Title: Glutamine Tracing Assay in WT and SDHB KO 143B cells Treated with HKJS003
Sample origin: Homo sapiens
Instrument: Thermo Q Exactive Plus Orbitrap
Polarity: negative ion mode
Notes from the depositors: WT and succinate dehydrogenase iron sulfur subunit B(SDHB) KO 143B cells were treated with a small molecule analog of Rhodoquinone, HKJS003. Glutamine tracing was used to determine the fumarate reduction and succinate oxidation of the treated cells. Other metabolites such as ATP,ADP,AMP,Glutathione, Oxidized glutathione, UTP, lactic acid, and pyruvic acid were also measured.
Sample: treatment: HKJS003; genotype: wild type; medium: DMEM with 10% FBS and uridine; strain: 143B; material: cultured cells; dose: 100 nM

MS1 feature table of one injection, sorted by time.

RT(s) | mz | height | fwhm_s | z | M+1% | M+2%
572 | 100.932 | 5.6e4 | 9 | - | - | -
572 | 276.895 | 5.5e4 | 6 | - | - | -
573 | 358.948 | 2.3e5 | 7 | 1 | 19 | -
574 | 172.062 | 3.9e5 | 23 | - | - | -
574 | 173.046 | 2.9e5 | 16 | - | - | -
574 | 225.089 | 2.7e5 | 3 | - | - | -
574 | 210.078 | 2.6e5 | 16 | - | - | -
574 | 228.089 | 2.2e5 | 3 | - | - | -
574 | 161.082 | 2.0e5 | 16 | - | - | -
574 | 174.067 | 1.9e5 | 23 | - | - | -
574 | 183.067 | 1.9e5 | 26 | - | - | -
574 | 159.030 | 1.8e5 | 14 | - | - | -
574 | 255.100 | 1.7e5 | 3 | - | - | -
574 | 169.051 | 1.7e5 | 13 | - | - | -
574 | 119.060 | 1.7e5 | 16 | - | - | -
574 | 156.056 | 1.6e5 | 27 | - | - | -
574 | 89.013 | 1.6e5 | 6 | - | - | -
574 | 176.046 | 1.6e5 | 7 | - | - | -
574 | 158.035 | 1.6e5 | 13 | - | - | -
574 | 191.093 | 1.6e5 | 7 | - | - | -
574 | 146.054 | 1.5e5 | 23 | - | - | -
574 | 155.036 | 1.5e5 | 14 | - | - | -
574 | 199.062 | 1.5e5 | 12 | - | - | -
574 | 239.105 | 1.4e5 | 5 | - | - | -
574 | 164.082 | 1.4e5 | 27 | - | - | -
574 | 147.030 | 1.4e5 | 6 | - | - | -
574 | 133.007 | 1.4e5 | 6 | - | - | -
574 | 199.073 | 1.4e5 | 13 | - | - | -
574 | 242.105 | 1.2e5 | 4 | - | - | -
574 | 224.094 | 1.2e5 | 3 | - | - | -
574 | 162.078 | 1.2e5 | 23 | - | - | -
574 | 143.035 | 1.2e5 | 14 | - | - | -
574 | 110.043 | 1.1e5 | 39 | - | - | -
574 | 147.055 | 1.1e5 | 7 | - | - | -
574 | 162.030 | 1.0e5 | 13 | - | - | -
574 | 172.051 | 9.9e4 | 13 | - | - | -
574 | 115.029 | 9.5e4 | 7 | - | - | -
574 | 244.084 | 8.5e4 | 3 | - | - | -
574 | 190.062 | 8.4e4 | 12 | - | - | -
574 | 148.062 | 8.3e4 | 13 | - | - | -
574 | 215.093 | 8.3e4 | 13 | - | - | -
574 | 153.030 | 8.1e4 | 25 | - | - | -
574 | 251.105 | 7.9e4 | 20 | - | - | -
574 | 164.115 | 7.2e4 | 42 | - | - | -
574 | 266.116 | 6.7e4 | 4 | - | - | -
574 | 201.089 | 6.6e4 | 12 | - | - | -
574 | 141.030 | 6.5e4 | 16 | - | - | -
574 | 259.095 | 6.4e4 | 4 | - | - | -
574 | 264.100 | 6.2e4 | 4 | - | - | -
574 | 123.030 | 5.9e4 | 6 | - | - | -
574 | 294.111 | 5.8e4 | 4 | - | - | -
575 | 71.012 | 2.1e5 | 9 | - | - | -
575 | 260.026 | 1.7e5 | 17 | - | - | -
575 | 326.989 | 1.5e5 | 7 | - | - | -
575 | 182.963 | 1.1e5 | 278 | - | - | -
575 | 287.995 | 5.4e4 | 10 | - | - | -
575 | 378.982 | 5.2e4 | 16 | - | - | -
577 | 357.000 | 3.9e5 | 17 | - | - | -
577 | 133.008 | 1.9e5 | 9 | - | - | -
577 | 136.018 | 1.4e5 | 9 | - | - | -
577 | 137.021 | 1.2e5 | 9 | - | - | -
577 | 72.992 | 1.1e5 | 14 | - | - | -
577 | 480.982 | 1.1e5 | 11 | 1 | 13 | -
577 | 206.163 | 5.9e4 | 12 | - | - | -
577 | 280.036 | 8.7e4 | 18 | - | - | -
578 | 92.033 | 3.1e5 | 12 | - | - | -
578 | 319.037 | 2.6e5 | 14 | - | - | -
578 | 73.019 | 1.1e5 | 12 | - | - | -
578 | 282.045 | 9.0e4 | 9 | - | - | -
578 | 295.988 | 8.8e4 | 10 | - | - | -
578 | 83.013 | 8.0e4 | 7 | - | - | -
578 | 308.058 | 7.0e4 | 26 | - | - | -
578 | 200.173 | 6.4e4 | 6 | - | - | -
578 | 261.027 | 6.0e4 | 15 | - | - | -
578 | 335.064 | 5.4e4 | 13 | - | - | -
578 | 336.062 | 5.2e4 | 9 | - | - | -
580 | 74.998 | 1.1e5 | 10 | - | - | -
580 | 238.977 | 1.0e5 | 9 | - | - | -
580 | 278.032 | 9.4e4 | 10 | - | - | -
580 | 173.118 | 8.0e4 | 25 | - | - | -
580 | 324.981 | 7.6e4 | 9 | - | - | -
580 | 200.986 | 7.6e4 | 6 | - | - | -
580 | 155.070 | 7.6e4 | 57 | - | - | -
580 | 129.018 | 7.0e4 | 12 | - | - | -
580 | 199.097 | 7.0e4 | 10 | - | - | -
580 | 472.934 | 6.8e4 | 14 | - | - | -
580 | 129.031 | 6.3e4 | 25 | - | - | -
580 | 241.987 | 6.0e4 | 9 | - | - | -
580 | 294.872 | 5.6e4 | 4 | - | - | -
580 | 261.038 | 5.4e4 | 12 | - | - | -
580 | 429.021 | 1.6e5 | 13 | 1 | 12 | -
581 | 412.883 | 3.0e5 | 17 | - | - | -
581 | 276.980 | 2.7e5 | 14 | - | - | -
581 | 436.828 | 1.2e5 | 13 | - | - | -
581 | 279.035 | 1.1e5 | 9 | - | - | -
581 | 322.986 | 9.5e4 | 14 | - | - | -
581 | 275.022 | 8.0e4 | 10 | - | - | -
581 | 364.945 | 7.4e4 | 13 | - | - | -
581 | 180.989 | 5.9e4 | 14 | - | - | -
581 | 134.027 | 5.5e4 | 9 | - | - | -
